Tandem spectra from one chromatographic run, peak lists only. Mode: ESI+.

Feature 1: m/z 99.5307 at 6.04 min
79.018:35.0;
89.020:26.6;
97.029:100.0

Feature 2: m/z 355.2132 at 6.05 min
107.068:32.4;
123.130:39.0;
187.032:42.1;
203.172:23.4;
249.217:33.1;
251.122:26.9;
264.827:26.6;
275.245:26.6;
288.926:34.8;
294.239:31.0;
295.154:26.9;
296.296:100.0;
309.292:26.2;
310.671:46.2;
311.190:24.8;
320.873:23.4;
324.858:29.7;
334.926:25.9;
335.181:30.7;
353.188:39.6;
353.259:33.1;
355.209:50.3

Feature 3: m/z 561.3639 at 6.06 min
87.083:38.2;
117.093:38.7;
129.096:25.1;
131.109:19.5;
135.105:20.0;
161.119:28.4;
163.026:23.0;
175.135:18.5;
195.121:37.8;
207.055:20.7;
223.149:23.7;
239.820:22.8;
261.093:18.5;
274.180:21.6;
283.184:22.6;
296.188:20.2;
309.285:33.4;
328.204:19.0;
329.227:32.6;
365.263:18.3;
380.344:18.6;
561.359:100.0

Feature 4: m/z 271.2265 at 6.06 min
95.084:40.0;
97.066:34.6;
104.071:10.8;
139.111:23.0;
163.150:32.9;
165.161:11.5;
211.983:34.9;
219.209:85.1;
227.091:32.2;
235.202:28.8;
237.218:89.8;
252.930:28.1;
253.021:33.6;
253.213:31.2;
254.216:20.7;
254.245:30.5;
271.226:100.0

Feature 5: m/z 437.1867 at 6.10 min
223.136:6.7;
224.901:4.5;
225.154:9.2;
243.166:7.3;
261.171:6.8;
269.191:5.5;
283.161:5.2;
287.189:6.6;
302.198:4.1;
306.205:4.3;
313.206:8.8;
331.214:18.0;
341.269:20.5;
357.241:6.8;
359.264:5.1;
373.223:5.3;
375.239:26.4;
376.251:8.6;
384.155:4.8;
419.171:6.3;
421.224:18.1;
437.188:100.0

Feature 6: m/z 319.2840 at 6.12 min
95.086:24.1;
98.973:29.2;
107.068:41.5;
108.070:17.3;
133.083:15.0;
151.101:57.1;
191.142:39.5;
191.184:22.1;
194.770:7.1;
229.072:20.4;
245.074:25.2;
264.082:24.5;
317.204:100.0;
317.260:12.6

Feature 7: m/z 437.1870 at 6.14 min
111.115:5.2;
184.091:5.2;
223.135:10.3;
277.002:7.2;
288.189:6.9;
301.155:6.1;
319.048:5.1;
322.889:5.7;
331.216:7.1;
331.986:7.2;
341.275:7.2;
349.674:7.5;
367.137:5.5;
375.242:16.7;
376.243:9.1;
383.130:5.5;
394.022:6.8;
401.158:8.1;
410.170:6.1;
419.179:25.2;
422.265:6.8;
437.190:100.0

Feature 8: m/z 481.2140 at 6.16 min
133.090:3.6;
223.133:2.5;
241.143:2.6;
243.167:4.7;
259.161:7.1;
261.174:3.0;
269.179:3.4;
285.171:2.3;
287.200:3.7;
288.194:2.0;
305.200:2.7;
313.206:3.2;
331.215:7.9;
332.220:2.9;
349.220:3.5;
357.232:3.3;
375.245:9.9;
376.247:3.6;
401.258:15.5;
419.267:22.0;
420.267:2.0;
481.212:100.0

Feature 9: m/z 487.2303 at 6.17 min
91.077:1.6;
107.090:1.4;
109.099:2.0;
151.053:2.1;
155.100:2.1;
209.129:1.7;
217.981:1.5;
227.204:2.6;
228.200:1.5;
243.095:2.3;
253.898:1.6;
265.172:1.8;
269.001:1.6;
279.182:1.8;
283.170:1.7;
367.278:3.5;
394.243:2.1;
407.268:2.8;
457.211:1.5;
470.332:2.4;
485.320:2.5;
487.231:100.0

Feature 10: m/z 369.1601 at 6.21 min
136.921:13.8;
157.083:16.3;
172.945:16.0;
175.936:16.6;
190.946:10.9;
208.974:20.3;
210.964:8.7;
277.210:11.1;
288.171:9.4;
296.868:9.7;
304.180:13.6;
314.092:14.1;
322.313:13.1;
326.864:24.2;
334.131:9.1;
338.672:13.6;
344.904:16.6;
346.220:9.2;
351.147:29.4;
353.214:11.4;
367.265:20.8;
369.163:100.0

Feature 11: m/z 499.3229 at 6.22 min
85.064:4.5;
103.075:5.0;
133.083:11.5;
178.114:5.0;
227.200:8.4;
228.202:7.4;
275.114:5.0;
281.104:4.9;
321.125:5.1;
349.188:4.4;
360.363:6.4;
362.925:4.9;
376.194:5.8;
395.486:9.3;
480.979:6.4;
481.210:5.0;
485.312:4.5;
496.322:4.4;
497.109:4.3;
497.302:21.5;
497.803:8.5;
499.322:100.0

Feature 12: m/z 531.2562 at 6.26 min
107.062:1.8;
109.026:2.4;
133.090:2.3;
167.103:2.0;
192.125:2.0;
297.178:1.8;
309.279:2.3;
332.189:1.9;
411.307:4.6;
427.304:1.8;
433.174:2.2;
449.268:3.2;
451.364:2.6;
498.504:2.7;
503.321:2.0;
507.953:1.9;
527.318:2.7;
528.960:1.9;
529.217:4.4;
529.244:4.1;
529.369:3.2;
531.257:100.0

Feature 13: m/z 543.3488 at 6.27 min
105.031:15.4;
188.983:16.5;
230.130:16.1;
309.278:19.6;
325.267:16.5;
330.207:18.8;
338.897:16.5;
353.172:15.4;
353.870:18.6;
368.895:17.5;
376.837:16.3;
380.888:25.1;
390.800:16.9;
457.170:18.2;
458.757:15.6;
507.488:52.2;
509.489:15.6;
509.989:19.6;
541.313:15.9;
541.348:15.9;
541.420:31.7;
543.352:100.0

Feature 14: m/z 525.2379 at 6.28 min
225.151:2.1;
243.166:2.8;
251.078:3.5;
269.177:4.2;
275.221:2.4;
287.187:6.5;
313.202:4.6;
331.213:2.2;
340.148:2.4;
357.234:2.2;
375.238:2.0;
376.244:3.2;
381.059:2.2;
391.166:2.2;
398.875:2.2;
401.260:3.5;
419.269:2.9;
445.282:11.8;
446.286:11.7;
509.402:5.5;
522.635:2.1;
525.240:100.0

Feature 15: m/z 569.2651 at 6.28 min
188.098:2.1;
189.043:2.9;
207.050:2.0;
223.138:1.8;
225.147:2.6;
233.069:2.9;
253.214:2.6;
269.181:1.8;
309.280:3.7;
313.204:2.5;
331.214:4.1;
361.981:2.0;
379.256:2.1;
401.256:3.5;
430.193:1.9;
445.284:1.9;
476.007:1.9;
489.310:23.2;
490.305:2.5;
567.225:2.4;
567.268:3.1;
569.265:100.0

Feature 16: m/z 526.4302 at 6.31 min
95.079:16.0;
131.107:21.8;
189.098:12.9;
221.173:18.1;
227.203:36.0;
253.220:15.8;
275.219:28.8;
286.206:11.6;
331.222:17.2;
367.297:11.0;
369.258:11.4;
375.263:10.9;
394.802:15.4;
428.288:11.6;
438.372:11.2;
445.284:36.7;
509.404:100.0;
510.367:16.0;
510.406:24.6;
511.415:12.7;
518.503:11.7;
526.428:30.6

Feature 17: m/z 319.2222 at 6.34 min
123.085:11.8;
160.055:18.5;
190.899:13.0;
194.906:8.1;
232.934:13.7;
241.224:7.5;
243.218:6.7;
245.116:8.9;
257.228:8.2;
258.859:12.8;
263.073:8.6;
285.248:4.8;
301.211:20.7;
303.237:10.7;
317.180:10.6;
317.209:11.8;
317.249:9.8;
319.220:100.0

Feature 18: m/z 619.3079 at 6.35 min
109.103:1.2;
134.093:1.4;
177.114:1.3;
210.187:1.1;
253.215:2.8;
255.237:1.1;
317.213:2.1;
319.219:1.5;
320.260:1.4;
325.241:2.3;
363.252:1.4;
407.217:1.2;
428.655:1.6;
453.191:1.2;
474.288:1.1;
499.360:12.6;
500.361:3.9;
516.366:2.3;
531.758:1.0;
539.356:1.1;
576.775:1.2;
619.310:100.0

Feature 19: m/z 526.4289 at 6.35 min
127.112:6.1;
129.101:5.7;
131.107:46.4;
133.084:5.1;
145.124:11.6;
149.117:17.3;
150.122:8.2;
187.170:5.3;
203.164:18.8;
203.201:6.4;
204.171:6.7;
218.185:5.3;
275.222:48.6;
276.224:15.9;
292.899:7.0;
347.276:10.5;
420.332:8.0;
509.404:100.0;
510.413:43.7;
511.404:17.8;
524.359:9.0;
526.430:19.6

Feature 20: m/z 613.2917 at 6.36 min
87.048:4.5;
101.056:4.7;
124.079:4.6;
133.083:4.7;
233.069:5.7;
241.220:9.1;
243.152:4.1;
251.077:4.9;
253.221:6.0;
265.164:4.4;
309.277:4.7;
353.892:4.1;
376.209:4.1;
401.256:4.4;
419.283:4.1;
474.215:4.4;
490.319:5.6;
533.336:7.4;
534.354:4.4;
550.495:4.3;
558.785:4.1;
613.294:100.0

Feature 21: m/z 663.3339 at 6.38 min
117.089:2.2;
117.119:1.6;
133.087:2.2;
159.120:1.6;
227.127:1.4;
239.085:2.6;
253.217:2.1;
283.115:1.5;
506.812:1.5;
543.384:10.5;
544.389:5.0;
547.345:2.1;
554.751:2.0;
563.412:1.7;
583.378:1.6;
583.466:2.2;
612.387:1.6;
659.948:1.5;
661.050:1.7;
661.338:1.5;
661.393:1.4;
663.336:100.0

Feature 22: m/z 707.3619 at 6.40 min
107.075:2.2;
209.146:1.9;
235.127:1.6;
282.244:1.6;
309.126:2.6;
353.158:1.6;
385.117:1.7;
402.279:1.5;
471.013:2.5;
516.779:1.6;
521.293:2.2;
535.327:1.5;
537.776:1.6;
562.423:1.7;
587.415:18.6;
587.507:1.5;
588.414:5.4;
606.429:4.1;
627.474:4.4;
629.461:2.2;
705.704:1.7;
707.363:100.0

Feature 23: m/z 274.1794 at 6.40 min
143.990:3.5;
157.088:6.9;
172.098:3.7;
193.124:6.2;
202.123:5.2;
217.073:5.9;
218.931:3.8;
223.091:2.8;
224.087:5.9;
231.936:8.2;
233.139:6.2;
234.086:5.1;
237.101:8.3;
238.151:20.3;
239.152:5.9;
242.185:1.9;
259.120:6.0;
266.911:3.2;
272.255:4.6;
274.180:100.0

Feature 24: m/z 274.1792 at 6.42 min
97.067:4.2;
135.039:3.1;
167.022:3.5;
173.135:3.8;
202.121:2.4;
218.131:1.3;
218.153:5.0;
223.089:3.5;
231.133:2.2;
237.141:11.0;
238.161:7.7;
267.164:1.7;
272.274:5.2;
274.180:100.0

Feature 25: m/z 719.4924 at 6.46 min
143.085:8.9;
193.124:8.4;
308.322:7.8;
315.186:11.6;
324.989:7.9;
387.262:8.6;
411.340:8.9;
420.169:7.3;
481.673:10.7;
491.441:7.5;
497.761:7.2;
519.857:12.0;
528.288:8.0;
551.824:9.3;
558.312:10.1;
643.650:8.5;
671.399:11.0;
713.179:9.3;
716.885:8.4;
717.345:8.3;
717.448:14.7;
719.490:100.0

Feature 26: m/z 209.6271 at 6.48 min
131.004:25.7;
167.024:100.0

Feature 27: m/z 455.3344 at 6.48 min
97.102:3.8;
251.057:1.8;
279.171:1.8;
283.081:2.2;
290.896:3.2;
298.054:2.0;
301.098:1.6;
341.206:2.3;
353.227:2.1;
369.876:2.2;
374.876:2.4;
411.278:2.0;
413.137:2.2;
428.270:2.7;
433.216:2.4;
435.891:2.1;
438.245:1.6;
439.506:2.2;
440.229:2.5;
442.333:2.2;
453.375:3.2;
455.336:100.0

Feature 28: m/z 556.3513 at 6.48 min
89.061:9.9;
133.088:15.6;
134.088:7.4;
177.110:7.9;
189.044:6.5;
195.119:5.6;
227.201:5.5;
241.214:5.7;
283.176:5.6;
434.776:5.1;
472.988:5.1;
474.766:6.5;
501.300:5.8;
533.172:4.9;
535.313:4.7;
545.863:7.8;
553.339:6.2;
553.842:4.7;
553.885:4.7;
554.351:16.1;
554.838:4.6;
556.350:100.0

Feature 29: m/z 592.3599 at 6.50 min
95.085:5.0;
99.084:4.7;
134.095:6.0;
215.051:4.8;
227.201:49.8;
228.206:6.5;
241.216:7.5;
245.169:5.2;
304.178:6.1;
325.239:7.1;
325.277:5.8;
364.204:5.4;
378.841:4.9;
426.977:4.7;
432.775:5.4;
475.298:5.0;
484.191:4.9;
509.221:5.9;
589.391:42.8;
589.876:10.3;
590.387:32.1;
592.361:100.0

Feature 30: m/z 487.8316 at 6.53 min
113.126:39.5;
133.083:72.0;
177.113:40.5;
187.058:37.5;
196.085:43.5;
227.207:52.0;
233.079:40.0;
261.124:38.0;
294.208:42.5;
333.182:63.0;
352.885:50.5;
357.193:37.0;
390.876:53.5;
395.219:42.5;
405.010:46.5;
465.789:40.5;
467.272:46.0;
472.332:40.5;
477.262:39.5;
479.326:100.0;
480.320:62.0;
485.307:41.5

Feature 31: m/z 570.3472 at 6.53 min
176.168:11.7;
227.202:48.8;
228.202:28.6;
247.090:13.1;
255.233:37.8;
265.126:15.1;
266.846:13.6;
267.234:19.1;
277.055:13.9;
325.234:13.4;
331.196:12.7;
333.192:12.5;
361.173:14.1;
391.242:13.5;
419.107:15.7;
567.335:19.8;
567.393:35.6;
567.876:30.1;
568.342:12.7;
568.393:40.2;
568.836:13.9;
570.347:100.0

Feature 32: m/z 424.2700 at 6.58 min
115.109:44.8;
149.033:72.4;
176.885:54.5;
205.143:60.0;
226.950:51.0;
239.146:100.0;
240.152:53.8;
257.165:49.7;
270.873:37.9;
291.123:47.6;
351.038:47.6;
363.240:37.9;
367.228:40.0;
379.221:44.1;
383.252:34.5;
384.848:45.5;
399.027:43.5;
405.267:57.2;
407.286:65.5;
408.384:22.8;
422.343:46.2;
422.727:47.6

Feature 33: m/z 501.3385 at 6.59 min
89.059:1.7;
133.083:3.4;
137.135:1.6;
221.069:1.2;
227.199:12.6;
228.206:2.1;
251.086:1.6;
272.243:1.6;
283.268:1.5;
292.140:1.6;
294.862:1.3;
312.376:1.3;
317.136:1.5;
331.179:1.7;
353.239:1.5;
377.214:1.7;
395.166:1.5;
402.259:1.7;
428.907:1.2;
457.293:1.3;
468.330:1.3;
501.338:100.0

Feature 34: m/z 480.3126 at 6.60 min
101.096:4.0;
151.085:3.6;
177.107:4.5;
178.108:3.5;
190.087:5.8;
204.102:3.7;
227.199:100.0;
228.205:39.1;
229.211:5.4;
238.232:4.5;
255.229:25.0;
255.259:3.8;
256.229:4.2;
269.126:4.5;
271.230:8.4;
299.195:5.7;
333.191:4.8;
400.307:3.6;
447.531:5.2;
465.381:7.5;
466.411:6.8;
477.276:3.5

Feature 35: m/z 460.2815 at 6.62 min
83.079:4.0;
85.099:5.1;
95.087:5.5;
97.101:4.2;
103.082:4.6;
117.097:5.0;
135.113:4.7;
183.178:6.7;
195.122:3.8;
227.167:4.0;
227.199:74.7;
228.197:4.4;
255.152:5.1;
335.672:4.4;
384.726:4.7;
439.338:4.4;
442.221:5.0;
447.736:4.2;
457.313:67.1;
457.781:17.5;
458.318:84.4;
460.282:100.0

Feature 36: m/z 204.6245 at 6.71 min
93.019:18.1;
95.085:13.6;
97.101:24.9;
110.103:12.0;
111.080:26.3;
131.000:24.4;
149.013:31.9;
167.022:100.0;
193.114:15.5

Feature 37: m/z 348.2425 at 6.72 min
97.103:23.7;
112.031:26.4;
119.075:15.4;
135.117:55.0;
218.101:17.9;
225.108:16.2;
227.200:22.1;
233.067:22.4;
237.227:24.0;
239.110:15.8;
239.869:18.9;
255.231:31.0;
259.152:21.0;
293.177:16.6;
303.685:18.7;
311.184:81.3;
312.186:15.0;
312.270:15.2;
329.199:50.1;
329.267:24.6;
330.264:30.9;
348.239:100.0

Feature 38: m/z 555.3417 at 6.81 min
111.120:14.9;
205.092:14.2;
206.119:14.7;
207.051:16.3;
239.144:11.9;
240.105:11.8;
242.140:11.9;
243.153:11.7;
255.235:57.8;
269.247:25.4;
281.247:60.4;
283.267:11.7;
310.207:11.8;
392.191:11.6;
403.205:17.6;
419.859:11.9;
451.310:11.7;
475.364:11.6;
515.748:13.7;
544.353:11.2;
552.862:12.2;
555.339:100.0

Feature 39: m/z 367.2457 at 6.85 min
106.087:17.7;
117.060:6.4;
136.130:12.1;
175.150:21.2;
194.900:1.7;
224.070:10.4;
239.236:9.6;
294.122:8.2;
301.212:6.1;
302.845:13.3;
324.330:18.9;
336.193:9.5;
351.271:2.1;
365.151:6.8;
365.189:11.9;
365.259:8.2;
367.245:100.0

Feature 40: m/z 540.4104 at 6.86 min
132.987:22.3;
144.072:35.7;
144.105:21.3;
145.122:57.6;
147.101:25.1;
193.162:24.8;
227.200:64.5;
269.247:65.5;
270.252:23.1;
272.254:21.6;
273.911:27.5;
281.259:21.3;
329.661:27.3;
340.389:20.8;
344.826:27.3;
428.843:20.8;
443.245:24.3;
507.507:23.8;
523.419:100.0;
524.630:27.1;
525.282:31.3;
527.340:21.1

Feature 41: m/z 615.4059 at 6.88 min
85.100:2.2;
89.060:1.8;
171.000:1.7;
177.118:3.1;
187.129:1.9;
263.232:1.6;
269.257:1.7;
281.246:10.7;
282.252:2.8;
283.254:1.5;
307.261:2.1;
319.146:1.7;
439.250:1.5;
456.801:1.6;
612.111:2.1;
612.378:37.2;
612.502:1.5;
612.881:39.1;
613.376:23.6;
613.463:1.6;
613.872:6.0;
615.409:100.0

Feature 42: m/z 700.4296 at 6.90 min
133.093:2.4;
155.097:2.7;
269.247:4.9;
279.238:2.0;
281.250:9.1;
282.251:2.3;
283.253:2.2;
339.247:2.2;
365.164:1.9;
425.164:2.1;
440.246:2.2;
453.312:2.2;
464.256:2.2;
484.249:2.3;
507.280:2.4;
584.674:2.0;
640.376:2.2;
669.407:2.2;
673.460:2.2;
697.954:10.6;
698.457:7.5;
700.429:100.0

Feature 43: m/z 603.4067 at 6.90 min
101.073:1.4;
133.091:2.3;
177.111:2.4;
195.125:1.2;
203.110:1.7;
234.903:1.2;
254.148:1.3;
271.245:1.1;
281.249:10.4;
282.249:1.2;
283.252:1.2;
297.203:1.3;
349.197:1.3;
393.215:1.1;
415.997:1.7;
428.260:1.3;
447.780:1.2;
553.952:1.3;
568.348:2.8;
579.558:1.8;
601.320:1.7;
603.412:100.0

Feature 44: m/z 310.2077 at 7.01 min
147.050:4.4;
151.108:4.2;
160.059:4.3;
166.093:3.7;
182.107:6.9;
193.115:3.4;
201.118:4.3;
202.119:11.5;
203.153:4.7;
209.124:4.7;
219.097:6.0;
223.079:4.2;
229.151:4.3;
237.099:7.8;
238.150:9.5;
239.153:3.7;
251.121:4.4;
255.123:3.1;
265.098:4.3;
273.169:4.4;
274.178:18.1;
310.207:100.0

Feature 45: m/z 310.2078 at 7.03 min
161.045:1.2;
163.026:1.2;
163.144:1.3;
173.102:1.7;
202.120:3.4;
205.203:1.1;
209.131:1.8;
217.077:2.7;
220.096:2.3;
229.143:1.9;
233.104:1.4;
237.102:1.1;
238.149:3.0;
244.150:2.4;
249.108:1.1;
273.136:1.3;
273.175:1.1;
274.179:14.3;
275.186:1.9;
276.176:1.9;
296.992:1.2;
310.207:100.0

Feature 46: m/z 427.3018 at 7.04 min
114.052:4.7;
115.077:8.1;
133.086:5.7;
140.034:7.7;
151.102:13.4;
161.995:4.9;
162.019:100.0;
162.079:6.7;
163.025:6.2;
217.145:4.8;
256.251:5.8;
269.245:5.1;
283.263:5.1;
297.134:5.8;
324.329:13.5;
326.343:5.1;
329.140:7.6;
332.197:7.3;
347.321:19.3;
399.852:6.8;
409.292:7.0;
427.305:67.5

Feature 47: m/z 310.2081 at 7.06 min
147.037:2.0;
157.086:2.2;
166.095:2.2;
182.111:3.7;
183.036:2.0;
187.103:1.7;
201.076:2.5;
201.115:2.0;
205.070:1.8;
217.127:1.8;
219.094:5.9;
229.147:6.0;
237.101:3.1;
237.145:4.7;
238.148:3.8;
259.126:1.8;
274.179:29.1;
275.111:2.9;
277.134:3.3;
292.155:2.1;
301.209:2.1;
310.208:100.0

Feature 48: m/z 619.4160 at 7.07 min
131.071:2.5;
147.106:3.4;
151.115:2.7;
160.089:2.5;
188.100:2.7;
255.237:4.6;
256.233:3.0;
291.230:2.7;
305.203:2.9;
341.193:2.6;
376.154:3.2;
413.980:3.2;
444.243:4.5;
464.249:2.5;
472.187:2.9;
479.398:2.8;
540.438:11.4;
541.437:2.9;
612.405:3.6;
616.424:3.5;
617.415:6.5;
619.416:100.0

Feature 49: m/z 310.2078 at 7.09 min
143.033:5.6;
157.076:3.2;
193.115:7.3;
197.076:4.3;
201.081:5.5;
201.115:6.9;
208.112:7.7;
219.085:6.0;
223.089:2.3;
237.110:5.8;
238.150:15.6;
238.185:2.4;
245.103:5.5;
265.192:3.2;
273.130:1.0;
274.172:13.1;
276.699:9.3;
282.134:5.1;
293.277:6.7;
308.256:10.4;
310.209:100.0

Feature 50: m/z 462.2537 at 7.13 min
89.057:1.5;
161.095:2.0;
177.110:5.3;
262.126:2.1;
269.239:4.1;
281.996:1.5;
324.326:1.5;
354.340:1.4;
420.202:3.4;
421.210:2.3;
434.215:1.9;
436.249:1.5;
444.082:1.4;
444.245:65.7;
445.243:13.9;
445.480:1.6;
446.251:2.1;
454.399:1.4;
460.300:4.8;
462.253:100.0

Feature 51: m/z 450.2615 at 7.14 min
109.100:2.3;
128.144:2.4;
131.067:2.6;
188.154:1.5;
195.117:2.3;
225.061:4.2;
227.200:1.4;
240.135:1.7;
247.174:2.1;
272.719:1.4;
281.240:1.3;
321.244:2.2;
339.265:1.5;
341.314:1.6;
406.228:1.5;
407.272:1.2;
409.177:1.3;
415.346:1.4;
433.331:2.7;
447.521:1.4;
448.325:2.0;
450.263:100.0

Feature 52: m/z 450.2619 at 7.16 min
85.104:7.1;
95.088:2.8;
109.102:3.6;
113.060:3.8;
166.089:3.7;
204.070:4.2;
266.165:3.2;
281.246:2.4;
283.167:2.6;
285.127:2.2;
289.166:2.4;
324.319:2.8;
325.330:3.9;
327.194:2.4;
341.307:5.2;
381.304:2.2;
415.343:17.5;
416.352:3.1;
417.352:4.2;
421.235:2.6;
446.739:4.1;
450.262:100.0

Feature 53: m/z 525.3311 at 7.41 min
89.077:7.2;
126.067:7.7;
133.084:12.4;
188.100:7.5;
203.058:6.7;
283.260:60.2;
284.265:18.7;
297.282:7.8;
298.282:8.9;
323.236:8.3;
325.170:6.6;
328.168:9.1;
415.343:7.5;
427.272:7.3;
437.240:7.8;
455.328:8.0;
456.305:6.7;
479.779:6.7;
511.995:9.8;
522.317:16.2;
523.348:16.1;
525.331:100.0

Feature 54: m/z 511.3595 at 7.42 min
161.128:2.2;
177.115:3.2;
205.069:2.3;
249.927:2.1;
259.093:1.9;
283.257:11.3;
284.267:4.0;
297.178:2.1;
355.060:3.1;
445.231:1.9;
449.363:2.8;
450.260:4.8;
451.315:2.0;
452.322:2.3;
454.126:2.8;
454.343:2.9;
495.318:3.0;
507.372:1.9;
509.210:2.2;
509.343:6.1;
509.820:2.5;
511.361:100.0

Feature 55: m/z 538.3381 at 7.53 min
99.078:8.9;
133.085:10.8;
173.118:11.0;
184.889:10.6;
243.230:6.9;
282.268:12.1;
283.161:15.1;
283.258:30.7;
289.163:13.5;
292.263:11.8;
297.272:20.9;
309.275:90.3;
309.331:9.3;
311.299:9.6;
349.187:10.0;
374.209:14.5;
435.177:9.0;
517.330:14.8;
518.387:7.0;
520.188:10.0;
522.529:8.9;
538.332:100.0

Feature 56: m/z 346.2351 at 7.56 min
154.130:9.8;
156.071:8.8;
217.125:10.1;
229.149:10.2;
234.073:8.1;
238.145:8.7;
239.097:8.5;
255.129:8.1;
265.175:15.3;
269.209:9.7;
269.245:32.2;
270.249:8.9;
271.115:5.9;
274.179:20.8;
302.222:11.8;
310.207:31.0;
311.220:11.4;
313.165:12.0;
327.287:15.2;
331.214:6.4;
344.174:7.7;
346.236:100.0

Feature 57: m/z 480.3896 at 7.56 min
121.034:13.0;
133.107:20.3;
205.192:18.4;
210.070:16.1;
220.051:13.0;
220.939:12.6;
253.164:12.3;
255.231:100.0;
256.235:60.7;
257.235:10.2;
265.259:13.2;
309.284:10.2;
312.292:11.7;
319.189:10.0;
367.283:13.4;
380.325:13.8;
386.856:13.0;
389.738:15.1;
456.958:16.9;
463.241:15.1;
478.225:14.0;
480.387:73.0

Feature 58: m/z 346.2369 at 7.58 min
117.097:5.3;
147.028:4.7;
182.102:5.6;
201.149:4.5;
209.118:4.6;
211.118:3.6;
219.086:7.7;
229.215:4.4;
238.150:12.1;
245.160:10.2;
269.251:10.5;
274.176:6.0;
275.180:4.1;
277.125:4.7;
278.139:5.5;
280.187:4.6;
302.211:4.1;
310.209:17.0;
310.708:9.1;
327.217:4.2;
331.297:4.2;
346.235:100.0

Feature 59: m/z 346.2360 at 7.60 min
175.096:4.6;
182.103:4.8;
209.134:3.8;
215.093:4.1;
217.075:3.3;
219.088:3.9;
220.092:4.3;
229.146:8.8;
233.110:3.4;
237.104:3.4;
237.143:4.8;
238.147:4.8;
265.174:8.4;
269.248:13.0;
270.269:4.0;
277.134:3.2;
291.149:5.7;
301.214:3.5;
305.174:5.5;
310.209:12.2;
312.194:3.4;
346.236:100.0

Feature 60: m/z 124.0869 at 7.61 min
123.055:15.3;
123.072:10.4;
123.094:7.0;
123.117:14.8;
124.035:19.5;
124.087:100.0

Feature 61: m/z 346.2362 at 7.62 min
95.087:5.3;
127.005:5.1;
166.095:4.3;
174.103:5.4;
181.094:5.6;
199.061:4.4;
201.117:4.4;
219.098:4.8;
224.169:5.2;
229.153:10.5;
233.101:4.9;
237.139:3.6;
245.166:5.0;
265.177:12.5;
269.245:13.4;
270.252:6.2;
273.180:4.8;
274.178:12.5;
291.150:4.5;
310.204:25.7;
310.238:4.5;
346.239:100.0

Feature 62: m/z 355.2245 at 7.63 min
174.986:41.2;
202.100:33.0;
209.109:35.4;
209.208:35.1;
237.059:28.4;
238.131:100.0;
239.057:55.9;
239.131:32.7;
272.861:29.0;
273.098:25.4;
274.153:28.4;
275.079:29.0;
275.161:31.3;
291.126:25.7;
295.196:24.0;
310.189:27.2;
313.210:51.5;
318.287:31.9;
331.216:38.3;
347.198:36.5;
349.148:37.4;
355.221:60.3

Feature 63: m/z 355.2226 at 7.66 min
95.090:20.4;
117.072:24.9;
161.006:26.3;
175.083:26.3;
190.090:33.8;
203.093:17.7;
221.052:17.9;
223.052:55.3;
235.040:21.8;
237.069:20.4;
238.137:44.0;
245.045:22.2;
274.161:100.0;
275.159:56.0;
291.097:18.8;
296.306:23.4;
310.696:21.5;
311.199:20.0;
313.304:17.5;
331.214:34.2;
331.301:17.9;
349.318:19.5

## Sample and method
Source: Homo sapiens
MS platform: maXis
Extract: ethanol-water 1:1
Method: C18 reverse phase, ESI positive, maXis
Material: facial skin swab
Clinical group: healthy
Project: Shiseido skin samples
